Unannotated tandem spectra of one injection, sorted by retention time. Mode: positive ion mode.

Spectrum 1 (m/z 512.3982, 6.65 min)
+++ (above 25% of base peak): 495.390	496.392 | ++ (5-25%): 85.099	101.070	133.097	177.112	301.287	327.203	350.047	404.490

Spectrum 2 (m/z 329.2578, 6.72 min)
+++ (above 25% of base peak): 103.038	149.146	219.213	237.223	255.229	290.897	300.900	311.257 | ++ (5-25%): 118.091	238.220

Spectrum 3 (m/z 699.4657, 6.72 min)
+++ (above 25% of base peak): 103.075	227.201	233.064	375.980	696.439	697.426 | ++ (5-25%): 211.136	398.862	519.284	633.405

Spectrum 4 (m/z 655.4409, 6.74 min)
+++ (above 25% of base peak): 103.073	227.202	339.252	653.434 | ++ (5-25%): 147.103	228.203	327.166	340.254	466.475	655.449

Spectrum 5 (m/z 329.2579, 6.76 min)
+++ (above 25% of base peak): 121.099	135.115	219.210	237.220	311.255 | ++ (5-25%): 95.084	109.103	220.212	238.221	255.227

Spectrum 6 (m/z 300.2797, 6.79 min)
+++ (above 25% of base peak): 95.086	161.068	192.016	235.904	249.055	263.225	265.903	271.918	282.280	283.256

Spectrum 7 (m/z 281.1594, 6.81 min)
+++ (above 25% of base peak): 160.080	177.159	179.017	181.079	190.085	207.065	213.075	223.092	227.196	239.080

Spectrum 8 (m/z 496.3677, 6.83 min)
+++ (above 25% of base peak): 227.200 | ++ (5-25%): 228.203	479.354 | + (below 5%): 103.075	147.100	229.203

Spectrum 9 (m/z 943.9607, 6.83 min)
+++ (above 25% of base peak): 459.272	519.180	542.320	552.322	553.348	593.510	613.316	697.319	714.426	872.572

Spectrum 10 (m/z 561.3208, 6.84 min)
+++ (above 25% of base peak): 133.093	229.079	243.132	432.492	448.871	453.198	495.227	508.500	544.804	559.386

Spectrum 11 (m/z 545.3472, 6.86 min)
+++ (above 25% of base peak): 102.064	184.078	231.172	298.948	303.183	357.188	375.217	503.827	518.407	543.330

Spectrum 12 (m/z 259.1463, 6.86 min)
+++ (above 25% of base peak): 99.080	149.127	168.067	197.031	227.198	231.103	238.139	241.213	245.117

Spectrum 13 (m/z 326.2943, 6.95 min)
+++ (above 25% of base peak): 119.097	177.165	209.217	222.149	259.078	303.179	307.267	308.230	308.909	324.361

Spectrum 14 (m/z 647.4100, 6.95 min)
+++ (above 25% of base peak): 217.083	232.129	271.146	403.218	405.183	501.331	600.746	633.413	633.601	644.008

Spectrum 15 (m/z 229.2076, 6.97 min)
+++ (above 25% of base peak): 83.047	89.060	95.086	98.103	134.981	135.099	135.117	147.110	206.980 | ++ (5-25%): 104.075

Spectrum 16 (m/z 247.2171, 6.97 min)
+++ (above 25% of base peak): 103.076	229.216	230.219 | ++ (5-25%): 95.088	108.088	111.116	136.994	212.139	243.114

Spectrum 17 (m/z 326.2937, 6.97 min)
+++ (above 25% of base peak): 90.051	189.160	195.055	303.186	304.190	321.198 | ++ (5-25%): 102.089	194.081	285.178	309.283

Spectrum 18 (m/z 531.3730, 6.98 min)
+++ (above 25% of base peak): 177.070	259.245	272.009	303.187	363.211	437.849	471.241	495.370	509.995	529.372

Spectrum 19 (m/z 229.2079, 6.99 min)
+++ (above 25% of base peak): 85.099	89.060	103.074	126.101	146.127	209.197 | ++ (5-25%): 82.069	150.969	174.932	187.138

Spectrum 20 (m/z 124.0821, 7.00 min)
+++ (above 25% of base peak): 124.084 | ++ (5-25%): 105.953

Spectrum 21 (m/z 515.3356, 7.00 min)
+++ (above 25% of base peak): 184.083	227.037	263.009	303.173	304.189	414.360	495.256	498.491	513.357	513.381

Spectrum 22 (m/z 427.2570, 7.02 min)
+++ (above 25% of base peak): 133.089	151.097	301.086	318.215	347.316	348.324	377.885	391.192	425.249	425.281

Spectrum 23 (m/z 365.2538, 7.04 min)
+++ (above 25% of base peak): 123.112	151.068	155.075	157.101	159.114	211.007	294.107	300.887	332.842	363.207

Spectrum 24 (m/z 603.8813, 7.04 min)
+++ (above 25% of base peak): 255.231 | ++ (5-25%): 103.074	256.238	311.290	600.481 | + (below 5%): 133.085	147.104	601.420	601.461	601.482

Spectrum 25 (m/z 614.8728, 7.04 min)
+++ (above 25% of base peak): 255.231	256.234	311.292	585.383 | ++ (5-25%): 123.117	133.115	276.158	296.970	330.229	333.117

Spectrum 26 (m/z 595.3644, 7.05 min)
+++ (above 25% of base peak): 255.230	592.882 | ++ (5-25%): 103.076	133.092	256.238	592.378	593.382 | + (below 5%): 83.085	147.097	177.113

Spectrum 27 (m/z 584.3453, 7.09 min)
+++ (above 25% of base peak): 255.229	582.385 | ++ (5-25%): 97.102	166.090	256.234	509.335	536.666	546.816	559.344	581.884

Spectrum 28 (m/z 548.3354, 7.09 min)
+++ (above 25% of base peak): 255.229	256.233 | ++ (5-25%): 89.059	133.086	147.106	155.103	177.117	377.211	387.313	545.398

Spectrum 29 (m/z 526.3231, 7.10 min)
+++ (above 25% of base peak): 255.231	256.234 | ++ (5-25%): 89.058	133.079	298.181	341.237	400.277	417.245	445.254	524.353

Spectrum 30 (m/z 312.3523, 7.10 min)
+++ (above 25% of base peak): 117.093	167.140	177.182	181.159	193.154	248.089	290.165	295.186	297.283	310.345

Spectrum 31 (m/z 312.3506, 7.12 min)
+++ (above 25% of base peak): 85.097	167.042	178.996	189.002	196.174	253.215	293.182	310.294	310.353

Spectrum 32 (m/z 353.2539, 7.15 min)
+++ (above 25% of base peak): 131.086	287.199	312.178	313.703	321.894	329.218	330.206	332.307	349.310	351.078

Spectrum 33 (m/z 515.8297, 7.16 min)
+++ (above 25% of base peak): 255.231 | ++ (5-25%): 137.066	177.120	210.083	256.233	259.137	408.780	435.364	457.364	482.542

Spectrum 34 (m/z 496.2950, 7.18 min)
+++ (above 25% of base peak): 255.230	493.834 | ++ (5-25%): 103.093	256.240	257.247	283.184	315.710	369.247	477.838	494.339

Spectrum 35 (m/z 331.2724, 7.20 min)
+++ (above 25% of base peak): 239.237	313.274 | ++ (5-25%): 75.040	240.238	257.244	275.260	311.193	313.176	314.280	329.203

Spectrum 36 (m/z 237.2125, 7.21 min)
+++ (above 25% of base peak): 93.068	135.115	149.136	219.215	220.214	221.216 | ++ (5-25%): 106.921

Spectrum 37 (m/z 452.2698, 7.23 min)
+++ (above 25% of base peak): 255.231 | ++ (5-25%): 182.080	206.077	211.207	226.101	256.233	289.199	449.279	449.921	450.273

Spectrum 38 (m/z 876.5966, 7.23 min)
+++ (above 25% of base peak): 255.231 | ++ (5-25%): 103.075	256.242	257.243 | + (below 5%): 171.106	184.076	610.350	814.974	860.533	873.503

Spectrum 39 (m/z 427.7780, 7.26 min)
+++ (above 25% of base peak): 203.089	255.234	409.352 | ++ (5-25%): 123.112	193.146	211.222	219.076	255.266	363.332	411.166

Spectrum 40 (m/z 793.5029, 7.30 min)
+++ (above 25% of base peak): 255.229	257.243	323.209	371.720	565.327	566.326	743.875	789.572	790.570	790.950

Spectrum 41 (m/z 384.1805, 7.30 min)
+++ (above 25% of base peak): 160.132	226.112	255.239	310.311	317.197	381.287 | ++ (5-25%): 197.055	364.313	379.166	382.218

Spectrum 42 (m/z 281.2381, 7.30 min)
+++ (above 25% of base peak): 83.083	97.102	199.167	245.229	263.240 | ++ (5-25%): 177.163	179.141	181.153	189.167	193.155

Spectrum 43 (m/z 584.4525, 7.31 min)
+++ (above 25% of base peak): 177.111	567.444 | ++ (5-25%): 151.112	159.085	159.126	203.097	379.178	514.617	568.447	582.698

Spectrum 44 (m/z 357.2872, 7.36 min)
+++ (above 25% of base peak): 265.254	339.294 | ++ (5-25%): 95.083	149.128	151.144	157.163	247.246	248.249	266.267	340.293

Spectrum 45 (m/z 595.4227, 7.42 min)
+++ (above 25% of base peak): 255.232 | ++ (5-25%): 256.232 | + (below 5%): 144.074	211.095	235.148	257.237	312.298	325.205	581.302	593.847

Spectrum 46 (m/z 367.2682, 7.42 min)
+++ (above 25% of base peak): 163.144	203.018	237.047	270.844	299.004	325.203	343.181	345.183	365.185	365.311

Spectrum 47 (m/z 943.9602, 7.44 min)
+++ (above 25% of base peak): 97.054	309.278	326.237	327.958	372.183	431.209	574.739	587.344	887.104	940.856

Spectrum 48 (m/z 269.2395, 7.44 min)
+++ (above 25% of base peak): 95.086	111.083	163.151	191.172	233.224	251.237 | ++ (5-25%): 112.097	125.097	181.159	234.226

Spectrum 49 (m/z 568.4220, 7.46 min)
+++ (above 25% of base peak): 255.231	256.234 | + (below 5%): 103.078	147.099	241.043	257.233	423.305	466.960	551.430	552.431

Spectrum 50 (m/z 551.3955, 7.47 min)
+++ (above 25% of base peak): 255.230	312.298	549.331 | ++ (5-25%): 125.083	141.159	176.094	215.009	255.083	329.216	543.352

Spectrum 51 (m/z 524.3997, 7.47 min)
+++ (above 25% of base peak): 255.230 | ++ (5-25%): 256.235 | + (below 5%): 95.047	133.088	209.133	221.149	342.245	367.294	387.335	507.383

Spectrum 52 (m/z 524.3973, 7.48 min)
+++ (above 25% of base peak): 255.231 | ++ (5-25%): 256.236 | + (below 5%): 103.075	127.067	147.101	148.111	257.239	499.501	507.386

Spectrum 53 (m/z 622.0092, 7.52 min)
+++ (above 25% of base peak): 620.389 | ++ (5-25%): 287.951	309.967	331.950	365.071	453.829	540.002	541.000	619.438	620.348

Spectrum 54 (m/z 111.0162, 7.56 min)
+++ (above 25% of base peak): 88.000	100.011	106.011 | ++ (5-25%): 91.076

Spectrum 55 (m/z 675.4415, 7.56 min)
+++ (above 25% of base peak): 221.137	342.884	436.788	512.813	550.353	609.676	647.280	672.335	672.938	673.474

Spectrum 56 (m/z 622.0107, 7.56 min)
+++ (above 25% of base peak): 233.141	269.931	289.945	311.296	311.943	317.150	390.850	540.015	604.196	620.400

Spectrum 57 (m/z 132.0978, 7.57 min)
+++ (above 25% of base peak): 119.960 | ++ (5-25%): 109.972	129.114

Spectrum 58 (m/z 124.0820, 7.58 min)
+++ (above 25% of base peak): 124.087 | ++ (5-25%): 123.059

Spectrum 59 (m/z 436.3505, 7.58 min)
+++ (above 25% of base peak): 255.231 | ++ (5-25%): 172.096	250.974	256.232	267.125	290.215	394.896	419.807	434.323 | + (below 5%): 419.335

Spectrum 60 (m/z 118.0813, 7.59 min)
+++ (above 25% of base peak): 100.023	116.522

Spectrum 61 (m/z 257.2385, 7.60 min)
+++ (above 25% of base peak): 97.096	103.076	117.093	139.113	163.063 | ++ (5-25%): 95.082	131.103	149.138	153.126	238.967

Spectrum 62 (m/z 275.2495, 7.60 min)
+++ (above 25% of base peak): 257.248 | ++ (5-25%): 129.091	184.997	234.214	257.204	258.247	260.112	268.706 | + (below 5%): 259.709

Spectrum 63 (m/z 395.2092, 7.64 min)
+++ (above 25% of base peak): 176.982	311.149	349.191	350.189	351.188	367.197	368.206	372.224	374.187	393.305

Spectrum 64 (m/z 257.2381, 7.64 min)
+++ (above 25% of base peak): 97.061	113.132	163.072	173.975	199.087	239.235	239.267	242.055	246.064	251.916

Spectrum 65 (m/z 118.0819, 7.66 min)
+++ (above 25% of base peak): 118.087 | ++ (5-25%): 118.038

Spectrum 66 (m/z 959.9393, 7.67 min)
+++ (above 25% of base peak): 117.089	133.091	199.107	269.155	546.648	707.020	825.968	846.534	942.686	958.332

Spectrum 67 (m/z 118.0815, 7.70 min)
+++ (above 25% of base peak): 100.010

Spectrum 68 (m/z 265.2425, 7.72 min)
+++ (above 25% of base peak): 112.124	121.101	135.133	139.151	164.160	247.241

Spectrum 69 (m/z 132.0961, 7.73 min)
+++ (above 25% of base peak): 86.093	111.017	116.971 | ++ (5-25%): 99.970

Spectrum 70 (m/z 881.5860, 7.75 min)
+++ (above 25% of base peak): 169.121	339.217	459.257	485.338	541.156	548.949	603.595	777.782	788.351	879.610

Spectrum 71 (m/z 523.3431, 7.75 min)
+++ (above 25% of base peak): 182.051	184.891	253.110	255.225	258.279	267.104	322.846	392.975	521.348	521.385

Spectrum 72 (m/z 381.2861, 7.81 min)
+++ (above 25% of base peak): 126.051	176.066	243.201	309.200	315.226	334.158	357.185	379.187 | ++ (5-25%): 91.870	112.867

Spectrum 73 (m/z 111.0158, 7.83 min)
+++ (above 25% of base peak): 88.998	92.944	98.959	109.018

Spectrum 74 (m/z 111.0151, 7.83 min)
+++ (above 25% of base peak): 97.009	99.852	109.015

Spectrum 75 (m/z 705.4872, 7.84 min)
+++ (above 25% of base peak): 80.948	133.080	216.108	365.281	702.491	703.486 | ++ (5-25%): 208.121	459.290	483.389	685.540

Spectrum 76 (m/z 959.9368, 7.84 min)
+++ (above 25% of base peak): 183.128	281.214	329.140	351.216	529.275	581.643	672.786	925.597	935.109	944.532

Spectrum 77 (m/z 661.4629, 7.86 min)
+++ (above 25% of base peak): 157.102	175.133	227.170	295.151	314.210	327.218	424.672	508.755	658.456	659.459

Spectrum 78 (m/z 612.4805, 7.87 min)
+++ (above 25% of base peak): 89.056	128.112	133.089	225.270	233.169	299.261	434.384	486.168	595.478	596.484

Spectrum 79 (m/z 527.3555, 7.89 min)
+++ (above 25% of base peak): 89.055	95.086	185.131	187.146	231.167	385.176	467.349	468.333	480.739	522.665

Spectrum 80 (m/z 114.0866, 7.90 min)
+++ (above 25% of base peak): 93.505	114.090 | ++ (5-25%): 93.557

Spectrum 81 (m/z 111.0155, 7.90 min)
+++ (above 25% of base peak): 100.009 | ++ (5-25%): 101.132

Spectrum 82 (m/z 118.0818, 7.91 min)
+++ (above 25% of base peak): 118.084 | ++ (5-25%): 118.173

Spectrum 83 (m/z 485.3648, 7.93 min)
+++ (above 25% of base peak): 82.934	232.007	322.861	363.149	383.336	392.782	406.763	411.021	482.356	483.378

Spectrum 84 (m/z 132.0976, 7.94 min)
+++ (above 25% of base peak): 108.517	109.018	132.101 | ++ (5-25%): 86.095	99.512	118.520

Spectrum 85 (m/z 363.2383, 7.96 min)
+++ (above 25% of base peak): 133.971	166.083	184.882	190.985	203.911	235.091	242.847	251.134	361.306

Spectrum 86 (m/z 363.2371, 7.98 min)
+++ (above 25% of base peak): 139.004	251.127 | ++ (5-25%): 162.911	281.085

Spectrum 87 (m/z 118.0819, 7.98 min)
+++ (above 25% of base peak): 118.082 | ++ (5-25%): 90.502

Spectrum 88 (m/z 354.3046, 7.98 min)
+++ (above 25% of base peak): 131.086	164.903	208.114	229.037	275.796	313.305	320.865	331.300	332.301	351.327

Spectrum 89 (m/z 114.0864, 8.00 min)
+++ (above 25% of base peak): 111.014	114.090 | ++ (5-25%): 86.059

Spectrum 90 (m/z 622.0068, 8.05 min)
+++ (above 25% of base peak): 285.181	332.932	352.020	415.974	476.000	539.996	541.677	573.431	613.013	619.933

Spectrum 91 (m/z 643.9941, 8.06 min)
+++ (above 25% of base peak): 229.099	260.173	352.909	461.249	525.320	560.043	573.428	577.429	641.439	642.462

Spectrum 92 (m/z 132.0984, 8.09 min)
+++ (above 25% of base peak): 86.095	98.962	116.973

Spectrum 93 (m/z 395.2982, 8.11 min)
+++ (above 25% of base peak): 121.098	171.064	181.048	223.053	359.252	393.294 | ++ (5-25%): 282.924	291.358

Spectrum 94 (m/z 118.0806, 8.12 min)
+++ (above 25% of base peak): 118.086

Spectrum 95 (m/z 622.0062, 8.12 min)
+++ (above 25% of base peak): 185.002	289.916	291.204	307.951	309.099	309.959	332.180	338.234	540.001	558.008

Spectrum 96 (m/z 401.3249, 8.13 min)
+++ (above 25% of base peak): 131.081	175.123	201.139	218.988	257.194	284.835	341.277	382.868	399.111	399.278

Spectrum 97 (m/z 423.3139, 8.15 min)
+++ (above 25% of base peak): 423.320 | ++ (5-25%): 80.948	184.888	238.123	276.827	315.230	377.227	394.748	400.239	421.297

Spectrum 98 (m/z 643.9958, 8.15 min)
+++ (above 25% of base peak): 125.095	156.018	173.012	207.130	326.835	342.769	353.087	391.292	574.822	641.897

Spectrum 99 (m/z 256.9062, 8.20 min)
+++ (above 25% of base peak): 157.890	191.981	192.874	193.003	203.043	204.891	233.898	234.936	237.889	251.905

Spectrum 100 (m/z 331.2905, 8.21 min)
+++ (above 25% of base peak): 77.006	95.014	127.090	145.107	149.057	218.939	313.289	329.190	329.253	329.322

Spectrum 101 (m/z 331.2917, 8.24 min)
+++ (above 25% of base peak): 149.058	162.906	203.897	244.209	285.818	289.133	293.854	309.205	313.295	329.186

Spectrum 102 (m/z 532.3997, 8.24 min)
+++ (above 25% of base peak): 371.280 | ++ (5-25%): 149.038	191.102	242.847	289.108	372.287	385.980	497.409	498.492	518.336

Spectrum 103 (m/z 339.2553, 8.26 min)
+++ (above 25% of base peak): 111.117	241.047	296.868	337.109 | ++ (5-25%): 80.943	278.314	310.864	311.965	333.192	337.076

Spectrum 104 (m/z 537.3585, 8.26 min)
+++ (above 25% of base peak): 86.102	282.277	321.927	327.072	340.120	371.269	407.063	436.679	526.511	535.289

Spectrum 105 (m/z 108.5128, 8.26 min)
+++ (above 25% of base peak): 107.965

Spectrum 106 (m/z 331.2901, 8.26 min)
+++ (above 25% of base peak): 79.017	137.133	147.084	150.062	205.044	259.208	308.896	313.292	314.294	329.187

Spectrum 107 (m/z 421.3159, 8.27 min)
+++ (above 25% of base peak): 107.968	184.127	279.148	301.952	363.216	383.320	383.877	385.340	395.239	419.779

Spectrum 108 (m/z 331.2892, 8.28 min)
+++ (above 25% of base peak): 99.067	258.853	307.919	313.295	314.292	315.152	329.225 | ++ (5-25%): 295.281

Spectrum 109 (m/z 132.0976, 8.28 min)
+++ (above 25% of base peak): 86.097	132.100 | ++ (5-25%): 118.963

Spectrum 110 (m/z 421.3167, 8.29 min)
+++ (above 25% of base peak): 154.089	155.952	251.139	270.145	282.841	317.784	404.811	419.303	419.348

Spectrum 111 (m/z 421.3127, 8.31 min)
+++ (above 25% of base peak): 90.978	140.074	152.078	203.177	283.158	284.788	284.810	305.098	342.763	406.272

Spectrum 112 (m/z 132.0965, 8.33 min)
+++ (above 25% of base peak): 86.096	111.013	115.964

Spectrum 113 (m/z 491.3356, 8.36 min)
+++ (above 25% of base peak): 101.069	133.098	249.072	361.193	372.990	417.252	429.285	447.964	473.322	488.300

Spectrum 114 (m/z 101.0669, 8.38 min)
+++ (above 25% of base peak): 101.070 | ++ (5-25%): 101.087

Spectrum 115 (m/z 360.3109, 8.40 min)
+++ (above 25% of base peak): 162.907	190.902	358.359

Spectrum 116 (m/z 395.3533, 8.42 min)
+++ (above 25% of base peak): 99.119	111.121	133.115	159.126	167.067	200.890	255.218	257.069	393.210	393.297

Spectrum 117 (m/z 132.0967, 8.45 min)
+++ (above 25% of base peak): 86.098	101.005	112.020	115.961	132.098 | ++ (5-25%): 109.964	110.126

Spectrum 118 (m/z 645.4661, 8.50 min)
+++ (above 25% of base peak): 284.819	286.819	338.041	493.831	528.624	543.632	587.556	588.338	642.420	643.462

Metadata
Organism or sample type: Homo sapiens
Mass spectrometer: maXis
Clinical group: healthy
Method: C18 reverse phase, ESI positive, maXis
Extract: ethanol-water 1:1
Material: facial skin swab
Data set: Shiseido skin samples
